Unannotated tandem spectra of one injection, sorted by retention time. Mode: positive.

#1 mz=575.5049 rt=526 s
|Product m/z|rel_int|
|-----|-----|
|575.5033|100|
|239.2381|15|
|263.2373|12|
|123.1160|11|
|95.0863|10|
|137.1319|8|
|81.0709|7|
|245.2243|7|
|109.0997|6|
|133.1025|6|
|85.1022|5|
|97.0980|4|
|107.0851|4|
|81.0584|4|
|163.1485|4|

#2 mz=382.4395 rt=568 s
|Product m/z|rel_int|
|-----|-----|
|382.4410|100|
|186.2225|3|

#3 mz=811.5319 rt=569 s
|Product m/z|rel_int|
|-----|-----|
|184.0730|100|
|551.5051|70|
|552.5074|29|
|239.2350|8|
|553.5083|6|
|185.0759|5|
|313.2742|3|
|603.5349|2|

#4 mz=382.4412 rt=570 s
|Product m/z|rel_int|
|-----|-----|
|382.4411|100|

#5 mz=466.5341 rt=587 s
|Product m/z|rel_int|
|-----|-----|
|466.5344|100|
|464.5203|10|
|242.2856|4|
|334.9662|3|

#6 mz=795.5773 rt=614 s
|Product m/z|rel_int|
|-----|-----|
|184.0733|100|
|196.0735|46|
|784.5820|12|
|146.9819|11|
|747.4893|10|
|623.4996|9|
|185.0772|8|
|601.5182|7|
|785.5978|6|
|502.3307|5|
|748.4919|5|
|504.3407|3|
|197.0756|3|
|624.5030|3|
|98.0967|3|
|478.3364|2|
|749.5043|2|
|86.0974|2|

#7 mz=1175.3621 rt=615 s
|Product m/z|rel_int|
|-----|-----|
|184.0730|100|
|806.5663|49|
|784.5844|38|
|807.5692|20|
|785.5896|17|
|747.4954|15|
|780.5497|13|
|782.5697|12|
|758.5682|11|
|760.5881|9|
|623.5012|8|
|185.0751|7|
|781.5519|7|
|146.9818|6|
|808.5748|6|
|748.4872|5|
|786.5887|5|
|783.5706|5|
|723.4915|5|
|721.4843|4|
|759.5711|4|
|761.5925|4|
|624.5010|3|
|601.5147|2|
|597.4947|2|
|749.5052|2|

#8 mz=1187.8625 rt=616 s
|Product m/z|rel_int|
|-----|-----|
|184.0730|100|
|806.5675|78|
|784.5853|57|
|807.5714|34|
|785.5875|24|
|747.4921|19|
|623.5000|12|
|808.5747|10|
|185.0765|7|
|146.9827|7|
|748.4947|6|
|786.5936|6|
|624.5045|4|
|809.5731|3|
|601.5129|3|
|602.5104|2|
|86.0962|2|

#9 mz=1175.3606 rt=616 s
|Product m/z|rel_int|
|-----|-----|
|184.0734|100|
|806.5656|47|
|784.5865|35|
|807.5709|23|
|780.5540|15|
|785.5883|15|
|782.5662|11|
|747.4929|10|
|758.5635|9|
|760.5894|8|
|146.9822|7|
|185.0753|6|
|786.5956|6|
|781.5543|6|
|748.4921|6|
|623.5041|5|
|721.4713|5|
|783.5701|5|
|761.5892|5|
|759.5745|5|
|808.5786|4|
|624.5010|4|
|723.4919|4|
|601.5198|3|
|722.4822|3|
|762.5846|2|
|86.0974|2|

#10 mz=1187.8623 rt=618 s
|Product m/z|rel_int|
|-----|-----|
|184.0735|100|
|806.5671|74|
|784.5842|54|
|807.5716|31|
|747.4948|23|
|785.5923|23|
|808.5756|12|
|748.4985|10|
|623.4996|9|
|786.5941|9|
|146.9808|9|
|624.5063|5|
|185.0772|5|
|809.5836|4|
|601.5234|3|
|749.5137|3|
|782.5659|3|
|602.5212|2|
|86.0969|2|

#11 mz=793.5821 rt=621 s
|Product m/z|rel_int|
|-----|-----|
|184.0732|100|
|196.0737|97|
|784.5838|15|
|623.5034|14|
|146.9821|12|
|185.0753|11|
|186.0762|9|
|747.5028|8|
|108.0864|8|
|175.1362|7|
|117.0906|7|
|748.4987|6|
|197.0764|5|
|624.5010|5|
|509.3853|5|
|785.5793|5|
|601.5247|5|
|115.0726|5|
|98.0972|4|
|790.6088|4|
|86.0970|4|
|157.1227|4|
|789.6140|3|
|602.5264|3|
|786.5950|3|
|227.1310|3|
|233.1754|3|
|510.3829|2|
|187.0725|2|
|95.0854|2|
|87.0434|2|
|603.5327|2|
|749.4998|2|
|104.1062|2|
|59.0522|2|
|791.6098|2|

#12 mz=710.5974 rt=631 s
|Product m/z|rel_int|
|-----|-----|
|710.5925|100|
|446.3481|23|
|573.4872|9|
|577.5197|8|
|472.3691|7|
|184.0721|7|
|500.3917|7|
|475.3915|7|
|236.1466|6|
|574.4891|5|
|671.4609|5|
|447.3536|4|
|482.3911|4|
|474.3727|4|

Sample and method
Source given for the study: food metagenome
Instrument: maXis
Extract: ethanol-water
Method: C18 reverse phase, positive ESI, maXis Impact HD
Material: food
Title: GFOP - Food - Plate1-26;28
MassIVE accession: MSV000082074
